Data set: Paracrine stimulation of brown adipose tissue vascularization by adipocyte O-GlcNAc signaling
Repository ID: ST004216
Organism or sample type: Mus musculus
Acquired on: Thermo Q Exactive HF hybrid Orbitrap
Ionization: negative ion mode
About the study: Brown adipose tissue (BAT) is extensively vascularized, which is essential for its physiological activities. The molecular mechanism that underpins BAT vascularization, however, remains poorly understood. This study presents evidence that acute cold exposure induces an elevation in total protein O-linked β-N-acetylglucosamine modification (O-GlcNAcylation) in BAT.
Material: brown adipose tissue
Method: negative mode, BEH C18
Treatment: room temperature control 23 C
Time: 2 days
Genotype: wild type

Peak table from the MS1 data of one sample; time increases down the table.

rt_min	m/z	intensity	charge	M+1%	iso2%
8.86	395.1520	1.1e4	-	-	-
8.87	355.1115	1.5e5	1	18	36
8.87	74.2895	1.2e5	-	-	-
8.87	617.2964	1.1e5	1	35	-
8.87	74.2902	3.7e4	-	-	-
8.87	595.3135	2.8e4	1	39	-
8.87	683.3596	2.8e4	1	34	-
8.87	183.0125	2.4e4	-	-	-
8.87	294.8839	2.4e4	-	-	-
8.87	74.5404	2.1e4	-	-	-
8.87	631.3658	2.1e4	-	-	-
8.87	298.1659	1.4e4	-	-	-
8.88	433.1276	2.2e5	1	16	4
8.88	501.1145	8.2e4	1	22	-
8.88	183.0103	6.1e4	-	-	-
8.88	296.8057	3.1e4	-	-	-
8.88	450.1177	2.5e4	-	-	-
8.88	569.1026	2.5e4	-	-	-
8.88	255.1964	2.4e4	-	-	-
8.88	685.2849	2.2e4	-	-	-
8.88	381.1142	2.0e4	-	-	-
8.88	417.1022	1.5e4	-	-	-
8.88	349.1666	1.3e4	-	-	-
8.89	269.2120	2.5e5	1	14	-
8.89	423.0988	3.7e4	-	-	-
8.89	313.2383	3.6e4	-	-	-
8.89	527.3153	2.7e4	-	-	-
8.89	473.1198	2.3e4	-	-	-
8.89	491.0859	2.1e4	-	-	-
8.89	624.4309	1.9e4	-	-	-
8.89	541.1066	1.8e4	-	-	-
8.89	312.9708	1.4e4	-	-	-
8.89	427.1108	1.2e4	-	-	-
8.89	409.1664	1.2e4	-	-	-
8.89	425.0957	1.2e4	-	-	-
8.90	340.2492	2.4e5	1	21	-
8.90	362.2466	2.2e5	1	20	32
8.90	372.2754	1.2e5	1	20	-
8.90	389.2656	2.5e4	-	-	-
8.90	497.1665	1.9e4	-	-	-
8.91	319.1912	1.7e4	-	-	-
8.91	277.1225	1.2e4	-	-	-
8.93	284.2228	1.9e4	-	-	-
8.93	305.9429	1.5e4	-	-	-
8.93	381.2647	1.2e4	-	-	-
8.93	337.2383	3.1e4	-	-	-
8.93	257.1311	2.4e4	-	-	-
8.93	301.1549	2.3e4	-	-	-
8.93	240.9286	1.2e4	-	-	-
8.94	311.1837	1.4e5	1	15	-
8.94	386.2718	1.3e5	1	21	-
8.94	328.1740	7.3e4	1	17	-
8.94	376.2430	6.0e4	-	-	-
8.94	379.1713	3.1e4	-	-	-
8.94	403.2620	2.8e4	-	-	-
8.94	101.9338	2.2e4	-	-	-
8.94	340.2661	1.8e4	-	-	-
8.94	447.1586	1.5e4	-	-	-
8.94	375.2465	1.4e4	-	-	-
8.96	330.2204	4.5e4	-	-	-
8.96	385.2755	2.9e4	-	-	-
8.96	378.2402	1.8e4	-	-	-
8.96	346.9115	1.7e4	-	-	-
8.97	331.2279	6.0e4	-	-	-
8.97	210.9367	1.6e4	-	-	-
8.97	485.3266	1.4e4	-	-	-
8.97	447.1972	4.7e4	-	-	-
8.97	384.9352	2.3e4	-	-	-
8.97	515.1842	1.7e4	-	-	-
8.98	247.1701	2.2e5	1	14	-
8.98	278.9240	2.5e4	-	-	-
8.98	424.9276	2.0e4	-	-	-
9.00	411.2151	8.2e4	1	22	-
9.00	316.9477	8.0e4	-	-	-
9.00	174.0020	6.0e4	-	-	-
9.00	567.2578	4.5e4	-	-	-
9.00	428.2053	3.8e4	-	-	-
9.00	328.9454	3.0e4	-	-	-
9.00	503.3153	2.8e4	-	-	-
9.00	661.2767	2.6e4	-	-	-
9.00	479.2020	2.5e4	-	-	-
9.00	306.9189	2.3e4	-	-	-
9.00	396.9328	1.8e4	-	-	-
9.00	146.9831	1.3e4	-	-	-
9.00	315.1576	1.2e4	-	-	-
9.01	365.2308	9.4e4	1	19	-
9.01	285.2181	7.8e4	1	14	-
9.01	433.2181	3.3e4	1	23	-
9.01	260.9578	2.9e4	-	-	-
9.01	382.2210	2.3e4	-	-	-
9.01	152.9782	1.8e4	-	-	-
9.01	511.2482	1.5e4	-	-	-
9.01	378.9183	1.1e4	-	-	-
9.02	339.2151	3.1e4	-	-	-
9.02	331.2045	2.5e4	-	-	-
9.02	333.2201	2.4e4	-	-	-
9.02	407.2025	2.2e4	-	-	-
9.02	74.3122	1.7e4	-	-	-
9.02	327.2538	1.6e4	-	-	-
9.02	286.9437	1.4e4	-	-	-
9.02	412.3068	1.3e4	-	-	-
9.02	288.9408	1.3e4	-	-	-
9.02	84.9907	1.2e4	-	-	-
9.03	291.1964	1.1e5	1	18	-
9.03	291.1574	2.8e4	-	-	-
9.03	510.2831	2.2e4	-	-	-
9.03	431.2581	2.0e4	-	-	-
9.03	467.2347	2.0e4	-	-	-
9.03	494.2533	1.3e4	-	-	-
9.03	381.1325	1.3e4	-	-	-
9.04	404.2053	2.2e5	1	21	-
9.04	455.2023	1.5e5	1	26	-
9.04	355.2044	1.2e5	1	19	29
9.04	317.2121	1.0e5	1	20	19
9.04	377.1863	9.9e4	1	28	31
9.04	79.8083	9.4e4	-	-	-
9.04	417.2280	6.0e4	-	-	-
9.04	523.1891	5.8e4	1	24	-
9.04	301.2172	5.2e4	-	-	-
9.04	363.2346	4.8e4	-	-	-
9.04	79.8091	2.7e4	-	-	-
9.04	591.1774	2.2e4	-	-	-
9.04	445.1734	2.1e4	-	-	-
9.04	653.3867	1.8e4	-	-	-
9.04	99.0088	1.5e4	-	-	-
9.04	126.0310	1.2e4	-	-	-
9.05	330.2204	7.8e4	1	19	38
9.05	283.2277	5.0e4	1	22	-
9.05	341.2509	2.5e4	-	-	-
9.05	285.2433	2.4e4	-	-	-
9.06	323.1683	8.8e4	-	-	-
9.06	358.2597	4.6e4	1	19	-
9.06	422.2310	2.2e4	-	-	-
9.06	361.1995	1.9e4	-	-	-
9.06	348.2309	1.7e4	-	-	-
9.06	254.9167	1.3e4	-	-	-
9.08	341.1791	1.4e4	-	-	-
9.09	342.2648	7.1e4	1	23	-
9.09	332.2361	6.7e4	-	-	-
9.09	377.1615	2.9e4	-	-	-
9.09	394.1516	2.1e4	-	-	-
9.10	165.0409	8.4e4	-	-	-
9.10	116.9209	1.9e4	-	-	-
9.11	343.2277	1.7e5	1	20	-
9.11	661.2766	1.4e5	1	27	-
9.11	334.2055	5.0e4	-	-	-
9.11	381.2257	1.9e4	-	-	-
9.12	313.2382	1.4e5	1	20	-
9.13	310.7975	1.0e5	-	-	-
9.13	505.1015	3.0e4	-	-	-
9.13	234.1497	2.9e4	-	-	-
9.13	380.2205	2.1e4	-	-	-
9.13	144.9235	1.9e4	-	-	-
9.13	279.1637	1.9e4	-	-	-
9.13	509.1133	1.2e4	-	-	-
9.14	77.7935	2.7e5	-	-	-
9.14	369.1271	2.2e5	1	17	41
9.14	199.1704	1.9e5	1	13	-
9.14	317.2118	1.6e5	1	16	-
9.14	183.0102	1.4e5	1	8	-
9.14	623.3458	1.3e5	1	42	-
9.14	515.1301	1.2e5	1	22	-
9.14	77.7942	8.2e4	-	-	-
9.14	713.3154	6.9e4	1	41	-
9.14	311.5395	6.2e4	1	18	-
9.14	78.0443	5.2e4	-	-	-
9.14	437.1145	5.0e4	-	-	-
9.14	305.2126	3.5e4	-	-	-
9.14	294.2155	3.1e4	-	-	-
9.14	781.3043	3.1e4	-	-	-
9.14	464.1333	2.6e4	-	-	-
9.14	505.2562	2.4e4	-	-	-
9.14	312.1807	2.1e4	-	-	-
9.14	162.8392	1.8e4	-	-	-
9.14	740.2834	1.8e4	-	-	-
9.14	441.1262	1.8e4	-	-	-
9.14	463.1169	1.7e4	-	-	-
9.14	343.9945	1.6e4	-	-	-
9.14	78.0450	1.5e4	-	-	-
9.14	94.7906	1.5e4	-	-	-
9.14	703.2870	1.2e4	-	-	-
9.14	78.2924	1.2e4	-	-	-
9.14	445.1332	1.2e4	-	-	-
9.15	285.2434	1.8e5	1	17	-
9.15	395.1298	3.3e4	-	-	-
9.15	183.0126	3.3e4	-	-	-
9.15	363.1822	2.4e4	-	-	-
9.15	309.6575	2.3e4	-	-	-
9.15	312.6907	2.0e4	-	-	-
9.15	431.1695	1.9e4	-	-	-
9.15	134.8948	1.9e4	-	-	-
9.15	555.1237	1.8e4	-	-	-
9.15	324.1716	1.7e4	-	-	-
9.15	431.1180	1.6e4	-	-	-
9.15	573.0895	1.4e4	-	-	-
9.15	197.0259	1.3e4	-	-	-
9.15	651.1067	1.2e4	-	-	-
9.15	531.1039	1.2e4	-	-	-
9.15	249.9967	1.2e4	-	-	-
9.16	100.9336	2.1e5	-	-	-
